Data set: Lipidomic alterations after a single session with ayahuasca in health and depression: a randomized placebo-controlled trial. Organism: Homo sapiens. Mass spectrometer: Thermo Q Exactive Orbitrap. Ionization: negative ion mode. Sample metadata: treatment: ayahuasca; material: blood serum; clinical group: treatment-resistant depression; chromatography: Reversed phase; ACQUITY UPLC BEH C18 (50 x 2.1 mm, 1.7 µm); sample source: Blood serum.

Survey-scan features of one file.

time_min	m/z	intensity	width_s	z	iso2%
7.01	130.9922	1.7e5	33	-	-
7.01	225.1133	8.0e4	15	-	-
7.01	129.0194	7.8e4	11	-	-
7.03	530.3016	1.2e5	11	-	-
7.03	357.1918	9.7e4	49	-	-
7.03	189.0073	8.3e4	26	-	-
7.03	490.8727	7.0e4	5	-	-
7.04	141.0113	2.3e5	21	-	-
7.04	541.3350	7.9e4	12	-	-
7.05	141.0124	1.5e5	7	-	-
7.05	480.3099	1.5e5	13	-	-
7.05	541.3231	1.4e5	7	-	-
7.05	216.9889	1.2e5	10	-	-
7.05	433.9553	1.0e5	15	-	-
7.05	273.1345	9.3e4	24	-	-
7.05	418.9131	9.0e4	16	-	-
7.05	396.1470	7.4e4	7	-	-
7.05	139.0070	7.3e4	15	-	-
7.05	259.1554	7.1e4	8	-	-
7.06	217.0898	1.1e5	4	-	-
7.06	718.3521	1.0e5	7	-	-
7.06	213.1135	8.9e4	10	-	-
7.06	465.2632	8.1e4	8	-	-
7.06	343.1760	7.5e4	32	-	-
7.06	227.0925	7.5e4	49	-	-
7.07	217.0139	2.6e5	5	-	-
7.07	712.3357	1.3e5	13	-	-
7.07	125.0431	8.8e4	163	-	-
7.09	171.0663	8.3e4	63	-	-
7.09	209.0044	8.2e4	27	-	-
7.11	393.2779	2.7e5	7	1	40
7.11	356.9769	9.1e4	28	-	-
7.11	169.0169	7.6e4	12	-	-
7.12	141.0220	2.4e5	16	-	-
7.12	403.3066	1.0e5	7	-	-
7.12	186.1136	1.0e5	36	-	-
7.12	569.2222	8.7e4	16	-	-
7.12	129.0194	8.5e4	11	-	-
7.12	369.3010	7.5e4	11	-	-
7.14	175.0975	1.0e5	60	-	-
7.14	237.9505	7.6e4	41	-	-
7.15	216.9179	1.4e5	38	-	-
7.15	382.0125	1.2e5	15	-	-
7.15	140.9719	1.2e5	45	-	-
7.15	245.1031	8.3e4	45	-	-
7.15	139.0231	7.7e4	14	-	-
7.15	345.1555	7.7e4	15	-	-
7.16	217.0131	2.4e5	9	-	-
7.17	283.1916	8.3e4	25	-	-
7.17	213.1134	7.6e4	6	-	-
7.20	513.3027	8.8e4	15	-	-
7.20	403.1970	7.3e4	6	-	-
7.20	361.0120	7.0e4	14	-	-
7.21	332.8840	7.1e4	7	-	-
7.22	271.1915	7.1e4	4	-	-
7.22	301.1655	7.0e4	10	-	-
7.25	125.9001	1.2e5	13	-	-
7.25	233.9785	8.6e4	7	-	-
7.25	352.9488	7.8e4	22	-	-
7.26	217.0136	2.5e5	9	-	-
7.26	385.9705	1.1e5	54	-	-
7.26	161.0455	8.4e4	13	-	-
7.27	846.6136	8.5e4	15	-	-
7.27	290.9060	7.8e4	12	-	-
7.28	216.9944	2.1e5	23	-	-
7.28	211.9313	9.8e4	12	-	-
7.28	275.0262	9.7e4	48	-	-
7.30	465.3516	7.3e4	12	-	-
7.30	407.2653	7.2e4	11	-	-
7.30	469.3111	7.1e4	13	-	-
7.31	141.0625	1.2e5	15	-	-
7.32	188.8976	2.4e5	116	-	-
7.32	270.2522	8.2e4	10	-	-
7.33	216.9198	1.2e5	4	-	-
7.33	140.9735	1.1e5	5	-	-
7.33	139.0230	1.0e5	10	-	-
7.33	140.9863	7.7e4	18	-	-
7.35	141.0223	2.4e5	33	-	-
7.35	217.1080	8.5e4	18	-	-
7.35	257.2395	8.0e4	13	-	-
7.35	345.1554	7.4e4	12	-	-
7.36	543.2295	8.7e4	5	-	-
7.37	217.0883	1.3e5	35	-	-
7.38	146.9599	1.3e5	25	-	-
7.40	255.1238	7.9e4	33	-	-
7.41	141.0111	2.4e5	15	-	-
7.41	153.0920	8.2e4	16	-	-
7.42	336.8937	1.0e5	48	-	-
7.42	276.9313	9.2e4	57	-	-
7.42	259.1189	8.0e4	26	-	-
7.43	396.9829	1.0e5	23	-	-
7.43	183.0047	8.5e4	41	-	-
7.43	539.3450	8.4e4	12	-	-
7.44	173.0454	9.1e4	77	-	-
7.44	415.1971	7.2e4	17	-	-
7.46	141.0225	2.4e5	30	-	-
7.46	282.9711	1.8e5	6	-	-
7.46	169.0169	8.9e4	21	-	-
7.46	104.3320	8.4e4	7	-	-
7.46	204.0264	8.2e4	27	-	-
7.46	327.2541	8.2e4	6	-	-
7.46	508.3567	8.1e4	30	-	-
7.47	217.0138	2.3e5	6	-	-
7.47	417.0915	1.3e5	6	-	-
7.47	285.2072	9.4e4	25	-	-
7.47	188.9718	8.7e4	28	-	-
7.47	161.0455	8.6e4	40	-	-
7.47	154.9438	7.9e4	5	-	-
7.47	116.0798	7.5e4	33	-	-
7.48	420.2969	4.2e5	6	1	-
7.48	591.2795	1.7e5	9	1	67
7.48	445.2579	1.5e5	5	-	-
7.48	510.3285	1.2e5	14	-	-
7.48	531.2838	1.2e5	13	-	-
7.48	186.1135	8.4e4	26	-	-
7.48	225.1495	7.1e4	28	-	-
7.48	215.1651	7.0e4	7	-	-
7.49	353.0136	4.3e5	7	1	39
7.49	380.0325	3.6e5	7	1	-
7.49	513.3030	2.0e5	10	-	-
7.49	541.3231	1.6e5	9	-	-
7.49	283.1916	9.4e4	18	-	-
7.49	257.1031	9.1e4	59	-	-
7.49	255.9605	7.9e4	47	-	-
7.49	183.0331	7.4e4	26	-	-
7.51	132.8678	2.6e5	38	-	-
7.51	141.0111	2.6e5	42	-	-
7.51	496.3131	1.9e5	8	1	-
7.51	141.0626	1.1e5	6	-	-
7.51	492.2466	1.1e5	24	-	-
7.51	216.9199	1.0e5	8	-	-
7.51	140.9735	1.0e5	4	-	-
7.51	614.9845	9.0e4	35	-	-
7.51	316.9248	7.0e4	20	-	-
7.52	452.0725	8.8e4	8	-	-
7.52	136.8630	8.7e4	13	-	-
7.52	253.1445	8.5e4	21	-	-
7.52	142.9097	8.5e4	34	-	-
7.52	255.0878	8.0e4	5	-	-
7.52	201.0305	7.4e4	7	-	-
7.52	445.2433	7.0e4	24	-	-
7.53	393.9047	1.2e5	24	-	-
7.53	165.0407	9.7e4	16	-	-
7.53	127.0764	9.0e4	39	-	-
7.53	142.0120	8.5e4	30	-	-
7.53	274.9622	7.7e4	24	-	-
7.54	249.1496	9.5e4	40	-	-
7.56	187.1340	9.0e4	27	-	-
7.56	352.9486	8.9e4	17	-	-
7.56	172.1060	7.4e4	12	-	-
7.56	111.0200	7.3e4	6	-	-
7.56	251.1482	6.9e4	13	-	-
7.57	217.0135	2.3e5	4	-	-
7.57	365.0317	1.5e5	5	-	-
7.57	216.9170	1.2e5	14	-	-
7.57	197.1183	8.8e4	18	-	-
7.57	289.1293	8.0e4	7	-	-
7.58	146.9720	1.3e5	22	-	-
7.58	117.0557	8.6e4	48	-	-
7.58	442.9798	8.2e4	18	-	-
7.58	532.9814	7.6e4	7	-	-
7.58	213.1135	7.4e4	16	-	-
7.58	490.8726	7.1e4	7	-	-
7.58	224.0232	7.0e4	12	-	-
7.59	197.9631	1.4e5	13	-	-
7.59	211.9313	8.8e4	16	-	-
7.59	257.1761	7.9e4	5	-	-
7.59	433.2086	7.6e4	7	-	-
7.60	140.9862	1.0e5	18	-	-
7.60	146.9708	9.6e4	21	-	-
7.60	221.9993	8.0e4	30	-	-
7.62	145.0869	8.8e4	31	-	-
7.63	183.0047	7.1e4	10	-	-
7.64	469.8850	9.5e4	28	-	-
7.65	217.0175	8.3e4	7	-	-
7.69	173.1182	1.0e5	72	-	-
7.69	332.8838	7.4e4	10	-	-
7.69	319.0338	7.0e4	7	-	-
7.70	146.9599	1.2e5	28	-	-
7.70	391.3161	7.4e4	10	-	-
7.75	403.1968	8.7e4	16	-	-
7.76	209.0043	7.0e4	21	-	-
7.78	442.8665	1.0e5	15	-	-
7.78	190.8946	1.0e5	30	-	-
7.78	331.1763	9.7e4	17	-	-
7.78	433.9555	7.6e4	26	-	-
7.78	186.1136	7.5e4	10	-	-
7.79	376.8914	7.9e4	21	-	-
7.80	137.0275	3.0e5	46	-	-
7.80	131.0614	8.3e4	35	-	-
7.80	406.9362	7.8e4	8	-	-
7.81	168.0301	1.0e5	21	-	-
7.81	217.0176	9.3e4	6	-	-
7.81	410.1624	8.1e4	14	-	-
7.83	139.0230	7.3e4	13	-	-
7.84	572.8049	1.1e5	30	-	-
7.84	225.1133	8.2e4	33	-	-
7.84	178.9631	7.1e4	8	-	-
7.85	241.1808	1.1e5	13	-	-
7.86	396.1460	1.0e5	20	-	-
